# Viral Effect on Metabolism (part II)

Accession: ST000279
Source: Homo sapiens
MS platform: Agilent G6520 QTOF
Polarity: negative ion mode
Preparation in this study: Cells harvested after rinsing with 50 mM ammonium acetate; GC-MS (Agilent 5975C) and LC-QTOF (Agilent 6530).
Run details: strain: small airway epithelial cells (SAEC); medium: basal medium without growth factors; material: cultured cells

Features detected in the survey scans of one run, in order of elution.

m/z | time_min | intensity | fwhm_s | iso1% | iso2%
119.136 | 30.59 | 1.2e3 | 97 | - | -
271.023 | 30.61 | 1.6e3 | 6 | - | -
345.088 | 30.61 | 1.6e3 | 142 | - | -
156.952 | 30.62 | 1.3e3 | 10 | - | -
480.969 | 30.62 | 1.2e3 | 69 | - | -
459.311 | 30.64 | 1.1e3 | 33 | - | -
195.036 | 30.67 | 1.2e3 | 36 | - | -
311.169 | 30.71 | 1.2e3 | 36 | - | -
156.949 | 30.72 | 1.5e3 | 23 | - | -
116.999 | 30.72 | 1.1e3 | 49 | - | -
434.290 | 30.74 | 1.2e3 | 52 | - | -
291.101 | 30.77 | 1.6e3 | 29 | - | -
248.050 | 30.79 | 1.6e3 | 16 | - | -
210.927 | 30.79 | 1.3e3 | 26 | - | -
191.021 | 30.79 | 1.1e3 | 86 | - | -
271.025 | 30.86 | 1.7e3 | 37 | - | -
341.031 | 30.89 | 1.6e3 | 23 | - | -
318.148 | 30.89 | 1.4e3 | 23 | - | -
262.074 | 30.96 | 1.7e3 | 84 | - | -
344.990 | 30.96 | 1.5e3 | 37 | - | -
325.184 | 31.01 | 1.2e3 | 74 | - | -
174.956 | 31.04 | 1.8e3 | 154 | - | -
291.101 | 31.06 | 1.4e3 | 38 | - | -
984.996 | 31.06 | 1.2e3 | 50 | - | -
263.041 | 31.07 | 2.3e3 | 94 | - | -
261.057 | 31.07 | 1.9e3 | 176 | - | -
129.092 | 31.07 | 1.3e3 | 13 | - | -
311.168 | 31.07 | 1.1e3 | 44 | - | -
286.101 | 31.11 | 1.9e3 | 18 | - | -
337.235 | 31.12 | 1.9e3 | 421 | - | -
334.143 | 31.14 | 1.1e3 | 114 | - | -
352.037 | 31.16 | 1.6e3 | 138 | - | -
196.996 | 31.24 | 1.5e3 | 24 | - | -
351.094 | 31.27 | 1.9e3 | 213 | - | -
341.027 | 31.27 | 1.6e3 | 28 | - | -
318.148 | 31.27 | 1.2e3 | 20 | - | -
132.997 | 31.31 | 1.9e3 | 102 | - | -
269.044 | 31.31 | 1.3e3 | 123 | - | -
383.119 | 31.32 | 1.1e3 | 118 | - | -
263.042 | 31.34 | 2.5e3 | 110 | - | -
271.019 | 31.36 | 1.4e3 | 29 | - | -
250.033 | 31.42 | 1.2e3 | 15 | - | -
316.063 | 31.44 | 1.1e3 | 73 | - | -
288.909 | 31.44 | 1.1e3 | 14 | - | -
188.940 | 31.46 | 1.4e3 | 83 | - | -
210.925 | 31.47 | 1.4e3 | 30 | - | -
119.136 | 31.47 | 1.2e3 | 45 | - | -
183.006 | 31.47 | 1.1e3 | 10 | - | -
318.147 | 31.49 | 1.3e3 | 108 | - | -
237.091 | 31.54 | 1.6e3 | 172 | - | -
196.994 | 31.62 | 1.2e3 | 25 | - | -
263.101 | 31.62 | 1.1e3 | 21 | - | -
334.143 | 31.65 | 1.2e3 | 24 | - | -
194.938 | 31.67 | 1.6e3 | 39 | - | -
271.016 | 31.69 | 1.2e3 | 6 | - | -
248.052 | 31.70 | 1.6e3 | 6 | - | -
407.278 | 31.70 | 1.4e3 | 80 | - | -
195.037 | 31.74 | 1.1e3 | 9 | - | -
307.013 | 31.77 | 1.7e3 | 14 | - | -
344.995 | 31.79 | 1.4e3 | 27 | - | -
183.008 | 31.79 | 1.2e3 | 55 | - | -
365.255 | 31.79 | 1.1e3 | 15 | - | -
248.048 | 31.82 | 1.6e3 | 11 | - | -
311.170 | 31.82 | 1.1e3 | 7 | - | -
263.102 | 31.86 | 1.2e3 | 14 | - | -
180.993 | 31.91 | 2.4e3 | 307 | - | -
312.991 | 31.92 | 1.1e3 | 13 | - | -
271.020 | 31.94 | 1.6e3 | 37 | - | -
341.029 | 31.95 | 1.8e3 | 76 | - | -
210.923 | 31.99 | 1.3e3 | 73 | - | -
276.049 | 31.99 | 1.1e3 | 57 | - | -
211.064 | 32.00 | 2.0e3 | 181 | - | -
230.989 | 32.02 | 2.4e3 | 10 | - | -
366.053 | 32.02 | 1.2e3 | 79 | - | -
156.951 | 32.02 | 1.2e3 | 41 | - | -
365.263 | 32.04 | 1.1e3 | 13 | - | -
330.982 | 32.05 | 2.6e3 | 57 | - | -
194.939 | 32.05 | 1.8e3 | 19 | - | -
248.053 | 32.05 | 1.7e3 | 26 | - | -
291.100 | 32.07 | 1.4e3 | 44 | - | -
292.891 | 32.07 | 1.2e3 | 49 | - | -
194.987 | 32.07 | 1.1e3 | 15 | - | -
447.272 | 32.09 | 1.4e3 | 162 | - | -
344.993 | 32.09 | 1.2e3 | 12 | - | -
307.013 | 32.10 | 1.6e3 | 25 | - | -
269.044 | 32.12 | 1.4e3 | 101 | - | -
287.101 | 32.14 | 1.1e3 | 13 | - | -
480.969 | 32.15 | 1.4e3 | 55 | - | -
196.997 | 32.22 | 1.2e3 | 22 | - | -
215.036 | 32.25 | 2.0e3 | 329 | - | -
605.997 | 32.27 | 1.1e3 | 204 | - | -
263.098 | 32.29 | 1.5e3 | 13 | - | -
365.263 | 32.29 | 1.4e3 | 15 | - | -
194.056 | 32.30 | 1.2e3 | 58 | - | -
312.987 | 32.32 | 1.6e3 | 90 | - | -
194.985 | 32.34 | 1.3e3 | 74 | - | -
291.102 | 32.35 | 1.5e3 | 9 | - | -
351.092 | 32.37 | 2.0e3 | 10 | - | -
261.059 | 32.37 | 1.9e3 | 15 | - | -
271.023 | 32.37 | 1.4e3 | 15 | - | -
